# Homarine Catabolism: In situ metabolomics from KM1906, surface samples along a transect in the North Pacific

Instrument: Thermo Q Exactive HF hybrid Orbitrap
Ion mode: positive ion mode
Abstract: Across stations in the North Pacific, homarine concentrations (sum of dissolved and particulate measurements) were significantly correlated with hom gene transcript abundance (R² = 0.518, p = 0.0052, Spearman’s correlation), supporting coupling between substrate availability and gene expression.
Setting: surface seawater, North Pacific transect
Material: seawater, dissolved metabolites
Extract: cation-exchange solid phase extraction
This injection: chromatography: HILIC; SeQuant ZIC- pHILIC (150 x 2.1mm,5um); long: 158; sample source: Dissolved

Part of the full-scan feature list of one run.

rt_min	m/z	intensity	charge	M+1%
3.36	151.050	1.7e4	-	-
3.36	371.327	1.6e4	-	-
3.38	212.074	7.5e4	-	-
3.38	96.056	5.8e4	-	-
3.38	105.045	5.2e4	-	-
3.38	69.045	4.5e4	-	-
3.38	107.061	4.2e4	-	-
3.38	84.057	4.0e4	-	-
3.38	113.071	3.1e4	-	-
3.38	97.051	2.9e4	-	-
3.38	123.056	2.8e4	-	-
3.38	84.081	2.6e4	-	-
3.38	709.515	2.2e4	-	-
3.38	113.046	2.0e4	-	-
3.38	318.300	1.5e4	-	-
3.38	173.955	1.5e4	-	-
3.39	106.066	2.5e4	-	-
3.39	186.185	2.0e4	-	-
3.41	216.095	3.2e4	-	-
3.41	304.248	2.9e4	-	-
3.41	173.129	2.0e4	-	-
3.41	234.134	1.8e4	-	-
3.41	73.040	1.8e4	-	-
3.41	136.062	1.5e4	-	-
3.42	105.070	1.9e4	-	-
3.42	115.087	1.6e4	-	-
3.42	170.154	1.6e4	-	-
3.44	171.102	2.4e4	-	-
3.46	117.103	2.2e4	-	-
3.46	209.153	1.5e4	-	-
3.47	174.033	2.3e4	-	-
3.47	208.170	2.3e4	-	-
3.47	215.045	2.1e4	-	-
3.47	126.066	2.1e4	-	-
3.47	87.045	1.8e4	-	-
3.47	399.394	1.6e4	-	-
3.49	256.059	1.7e4	-	-
3.50	130.006	3.6e4	-	-
3.50	141.038	3.0e4	-	-
3.50	218.211	2.3e4	-	-
3.50	357.098	2.0e4	-	-
3.50	182.081	1.7e4	-	-
3.52	150.113	5.0e4	-	-
3.52	162.066	2.3e4	-	-
3.52	150.091	1.9e4	-	-
3.52	236.952	1.8e4	-	-
3.52	101.080	1.7e4	-	-
3.52	263.042	1.6e4	-	-
3.52	402.885	1.6e4	-	-
3.52	240.918	1.5e4	-	-
3.52	228.123	1.5e4	-	-
3.53	438.379	2.0e4	-	-
3.53	185.092	1.8e4	-	-
3.55	159.030	2.7e4	-	-
3.55	152.034	2.5e4	-	-
3.55	137.107	2.1e4	-	-
3.55	316.285	1.9e4	-	-
3.55	158.081	1.8e4	-	-
3.55	217.061	1.8e4	-	-
3.55	334.311	1.7e4	-	-
3.56	106.053	3.2e4	-	-
3.56	126.055	2.7e4	-	-
3.56	145.097	2.4e4	-	-
3.56	158.096	1.9e4	-	-
3.56	394.353	1.6e4	-	-
3.56	401.887	1.5e4	-	-
3.58	150.055	3.9e4	-	-
3.58	278.203	1.8e4	-	-
3.58	460.270	1.7e4	-	-
3.58	132.003	1.5e4	-	-
3.59	175.050	2.6e4	-	-
3.59	181.097	2.0e4	-	-
3.59	139.112	1.8e4	-	-
3.59	356.880	1.7e4	-	-
3.59	198.113	1.6e4	-	-
3.59	112.112	1.5e4	-	-
3.61	177.066	2.7e4	-	-
3.61	138.033	1.9e4	-	-
3.61	208.934	1.8e4	-	-
3.63	225.135	2.4e4	-	-
3.63	173.092	2.2e4	-	-
3.63	302.305	2.0e4	-	-
3.63	396.395	1.5e4	-	-
3.64	382.877	2.3e4	-	-
3.64	124.112	1.9e4	-	-
3.64	203.045	1.7e4	-	-
3.64	84.045	1.6e4	-	-
3.66	432.238	1.6e4	-	-
3.67	371.327	2.5e4	-	-
3.67	273.253	1.8e4	-	-
3.67	253.061	1.8e4	-	-
3.69	229.118	2.5e4	-	-
3.69	382.130	2.5e4	-	-
3.69	140.082	2.1e4	-	-
3.69	105.070	1.6e4	-	-
3.69	108.045	1.6e4	-	-
3.70	246.134	2.6e4	-	-
3.70	227.490	1.8e4	-	-
3.70	86.084	1.5e4	-	-
3.72	190.964	3.3e4	-	-
3.72	521.359	2.3e4	-	-
3.72	316.188	2.0e4	-	-
3.72	174.074	1.7e4	-	-
3.72	101.079	1.6e4	-	-
3.72	399.394	1.6e4	-	-
3.72	212.165	1.5e4	-	-
3.74	65.027	1.7e4	-	-
3.75	93.041	5.7e4	-	-
3.75	99.068	2.1e4	-	-
3.75	133.064	1.7e4	-	-
3.75	318.300	1.7e4	-	-
3.77	188.966	2.8e4	-	-
3.77	233.186	2.7e4	-	-
3.77	322.910	2.4e4	-	-
3.77	158.096	1.8e4	-	-
3.77	131.162	1.7e4	-	-
3.78	159.999	5.7e4	-	-
3.78	474.894	4.7e4	-	-
3.78	425.267	2.3e4	-	-
3.78	130.065	1.9e4	-	-
3.78	234.133	1.8e4	-	-
3.78	142.004	1.8e4	-	-
3.78	306.181	1.5e4	-	-
3.78	181.097	1.5e4	-	-
3.80	127.050	3.7e4	-	-
3.80	165.139	2.1e4	-	-
3.80	148.039	1.9e4	-	-
3.80	119.061	1.7e4	-	-
3.80	381.384	1.5e4	-	-
3.81	93.045	4.1e4	-	-
3.81	316.285	2.0e4	-	-
3.83	136.039	3.1e4	-	-
3.83	202.032	2.0e4	-	-
3.83	139.112	2.0e4	-	-
3.83	116.035	1.7e4	-	-
3.83	249.185	1.6e4	-	-
3.83	128.143	1.6e4	-	-
3.84	165.066	3.7e4	-	-
3.84	117.041	2.6e4	-	-
3.84	334.310	2.1e4	-	-
3.84	157.086	1.8e4	-	-
3.84	173.128	1.7e4	-	-
3.84	366.373	1.6e4	-	-
3.86	166.050	4.1e4	-	-
3.86	193.095	2.2e4	-	-
3.86	401.887	2.2e4	-	-
3.86	180.065	1.7e4	-	-
3.88	222.112	2.3e4	-	-
3.88	113.060	1.9e4	-	-
3.88	170.092	1.6e4	-	-
3.88	194.998	1.6e4	-	-
3.91	228.123	1.8e4	-	-
3.91	256.059	1.7e4	-	-
3.91	209.154	1.5e4	-	-
3.92	182.118	3.6e4	-	-
3.92	218.211	2.0e4	-	-
3.92	264.159	1.9e4	-	-
3.92	268.154	1.6e4	-	-
3.92	119.086	1.6e4	-	-
3.94	396.916	4.2e4	-	-
3.94	141.066	4.1e4	-	-
3.95	125.037	2.0e4	-	-
3.97	162.055	3.6e4	-	-
3.97	469.939	2.1e4	-	-
3.97	456.883	1.7e4	-	-
3.98	246.243	1.9e4	-	-
3.98	155.081	1.9e4	-	-
3.98	95.019	1.5e4	-	-
4.00	183.149	2.4e4	-	-
4.00	338.056	2.4e4	-	-
4.00	105.070	1.6e4	-	-
4.02	383.114	2.5e4	-	-
4.02	89.060	2.2e4	-	-
4.02	251.985	1.8e4	-	-
4.03	96.056	4.7e4	-	-
4.03	120.056	3.5e4	-	-
4.03	288.290	3.2e4	-	-
4.03	84.056	2.7e4	-	-
4.03	153.077	1.9e4	-	-
4.03	106.066	1.9e4	-	-
4.03	120.081	1.8e4	-	-
4.03	226.211	1.8e4	-	-
4.03	113.035	1.8e4	-	-
4.05	146.081	4.5e4	-	-
4.05	69.045	3.4e4	-	-
4.05	84.081	2.8e4	-	-
4.05	111.067	2.7e4	-	-
4.05	137.057	2.7e4	-	-
4.05	202.144	1.8e4	-	-
4.05	306.181	1.7e4	-	-
4.05	158.097	1.7e4	-	-
4.05	239.128	1.6e4	-	-
4.05	202.217	1.5e4	-	-
4.06	144.081	2.2e4	-	-
4.06	159.022	1.9e4	-	-
4.06	184.108	1.6e4	-	-
4.08	186.185	2.0e4	-	-
4.08	70.041	1.9e4	-	-
4.08	141.983	1.7e4	-	-
4.08	133.064	1.7e4	-	-
